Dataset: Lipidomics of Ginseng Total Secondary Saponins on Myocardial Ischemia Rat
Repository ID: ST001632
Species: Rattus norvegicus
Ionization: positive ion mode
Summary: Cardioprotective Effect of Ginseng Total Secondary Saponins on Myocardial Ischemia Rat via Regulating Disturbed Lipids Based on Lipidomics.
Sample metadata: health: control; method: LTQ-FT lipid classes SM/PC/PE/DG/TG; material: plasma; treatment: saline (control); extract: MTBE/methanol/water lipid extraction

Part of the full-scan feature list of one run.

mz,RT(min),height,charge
927.662,8.55,3.4e3,-
566.427,8.55,2.1e3,-
570.353,8.62,4.7e3,-
548.356,8.65,1.9e3,-
496.340,8.67,3.8e3,-
530.358,8.69,3.9e3,-
506.361,8.72,2.7e3,-
594.160,8.80,2.7e3,-
927.663,8.83,3.2e3,-
525.391,8.93,2.7e3,-
524.327,8.93,2.7e3,-
696.537,8.95,2.8e3,-
681.518,9.51,2.6e3,-
814.547,9.56,1.7e3,-
594.160,9.66,2.7e3,-
814.546,9.78,3.6e3,-
496.340,9.93,2.3e3,-
403.233,9.96,4.7e3,-
964.714,10.07,2.5e3,-
876.662,10.14,4.9e3,-
566.428,10.29,4.7e3,-
566.419,10.29,3.6e3,-
701.470,10.44,4.5e3,-
718.470,10.47,3.3e3,-
566.428,10.55,4.5e3,-
589.413,10.63,2.8e3,-
594.160,10.71,2.6e3,-
827.439,10.76,1.4e3,-
559.418,10.85,3.1e3,-
463.319,10.87,4.0e3,-
697.542,10.88,2.0e3,-
703.499,10.97,4.2e3,-
696.538,10.99,4.2e3,-
595.452,11.13,3.7e3,-
441.189,11.22,2.1e3,-
816.493,11.23,2.0e3,-
566.428,11.29,3.8e3,-
817.559,11.30,4.0e3,-
885.576,11.37,4.2e3,-
696.538,11.42,3.1e3,-
681.517,11.47,2.8e3,-
831.574,11.52,4.5e3,-
717.468,14.19,5.0e3,-
806.570,17.21,4.0e3,-
760.587,17.32,2.9e3,-
853.805,17.35,2.9e3,-
717.467,17.40,4.6e3,-
803.543,17.40,4.2e3,-
783.572,17.48,4.6e3,-
879.741,17.56,3.5e3,-
803.544,17.65,4.9e3,-
760.585,17.65,4.7e3,-
810.625,17.78,4.5e3,-
876.787,17.91,3.6e3,-
787.604,17.92,4.3e3,-
923.791,17.94,4.5e3,-
429.241,17.95,3.3e3,-
760.585,18.00,3.3e3,-
890.854,18.02,4.2e3,-
787.604,18.26,4.7e3,-
877.725,18.27,4.1e3,-
810.627,18.27,3.9e3,-
794.603,18.53,4.6e3,-
403.232,18.59,3.2e3,-
703.499,18.67,4.3e3,-
622.576,18.69,2.5e3,-
403.233,18.74,4.6e3,-
567.431,18.77,3.3e3,-
808.584,18.79,4.1e3,-
679.490,18.82,2.3e3,-
899.791,18.84,3.8e3,-
877.725,18.85,3.7e3,-
1000.928,18.92,3.3e3,-
876.787,18.96,3.5e3,-
703.500,19.01,3.8e3,-
454.293,19.06,2.6e3,-
815.490,19.08,3.9e3,-
877.728,19.09,2.9e3,-
403.233,19.13,4.1e3,-
760.585,19.14,4.4e3,-
429.240,19.17,4.5e3,-
834.602,19.17,4.4e3,-
589.413,19.34,5.0e3,-
454.293,19.35,4.0e3,-
923.791,19.50,3.4e3,-
429.240,19.50,3.3e3,-
426.218,19.51,3.0e3,-
454.293,19.55,2.7e3,-
475.326,19.58,4.9e3,-
900.801,19.63,4.2e3,-
622.577,19.63,3.9e3,-
897.773,19.66,3.9e3,-
703.500,19.82,4.6e3,-
875.812,19.89,2.4e3,-
923.790,19.99,3.1e3,-
760.585,20.02,3.6e3,-
429.240,20.08,4.1e3,-
403.233,20.18,4.7e3,-
848.769,20.18,3.9e3,-
703.499,20.20,3.8e3,-
441.189,20.20,3.6e3,-
923.791,20.21,3.3e3,-
429.240,20.33,3.2e3,-
403.233,20.36,4.4e3,-
787.604,20.37,4.9e3,-
834.601,20.37,3.9e3,-
923.791,20.59,3.8e3,-
794.603,20.65,4.8e3,-
679.490,20.65,2.1e3,-
429.240,20.70,3.8e3,-
567.431,20.85,2.8e3,-
794.603,20.94,3.6e3,-
454.292,20.94,3.2e3,-
787.604,20.99,4.9e3,-
589.413,21.06,3.1e3,-
810.626,21.09,3.8e3,-
894.755,21.09,3.6e3,-
454.293,21.30,3.7e3,-
876.803,21.38,4.2e3,-
813.684,21.38,3.9e3,-
807.573,21.41,3.0e3,-
403.233,21.43,4.5e3,-
787.604,21.48,4.0e3,-
804.546,21.48,4.0e3,-
896.771,21.59,3.9e3,-
441.188,21.61,3.8e3,-
834.600,21.63,4.3e3,-
876.803,21.64,3.0e3,-
810.625,21.66,3.7e3,-
403.232,21.80,4.5e3,-
787.604,21.82,3.8e3,-
441.189,21.84,3.7e3,-
804.546,21.95,3.9e3,-
923.790,22.02,3.0e3,-
813.685,22.07,2.5e3,-
703.500,22.10,2.8e3,-
835.604,22.13,2.8e3,-
426.218,22.13,2.7e3,-
679.488,22.13,2.6e3,-
622.577,22.21,3.2e3,-
441.189,22.29,3.8e3,-
426.218,22.36,2.7e3,-
898.787,22.39,3.7e3,-
787.604,22.44,4.6e3,-
794.603,22.46,4.7e3,-
403.233,22.46,3.8e3,-
429.240,22.49,4.7e3,-
905.680,22.60,3.0e3,-
594.160,22.64,2.5e3,-
922.787,22.72,5.1e3,-
679.491,22.75,3.1e3,-
815.491,22.80,3.1e3,-
589.413,22.87,2.7e3,-
455.296,22.96,2.2e3,-
876.803,23.11,4.5e3,-
897.773,23.13,3.4e3,-
703.500,23.14,4.3e3,-
813.684,23.18,3.3e3,-
807.572,23.19,4.2e3,-
896.771,23.21,4.0e3,-
759.572,23.23,4.7e3,-
403.233,23.23,4.2e3,-
787.603,23.23,4.1e3,-
815.492,23.23,3.2e3,-
679.489,23.23,2.9e3,-
760.585,23.24,4.6e3,-
898.788,23.31,4.4e3,-
426.218,23.31,3.9e3,-
441.189,23.31,2.7e3,-
808.585,23.32,3.2e3,-
454.293,23.34,3.0e3,-
804.546,23.41,3.6e3,-
622.576,23.44,2.6e3,-
475.325,23.50,3.9e3,-
589.413,23.52,1.6e3,-
760.586,23.55,3.8e3,-
454.292,23.55,3.7e3,-
679.489,23.63,2.2e3,-
760.587,23.72,3.7e3,-
403.232,23.83,3.7e3,-
429.240,23.83,3.6e3,-
679.487,23.83,1.8e3,-
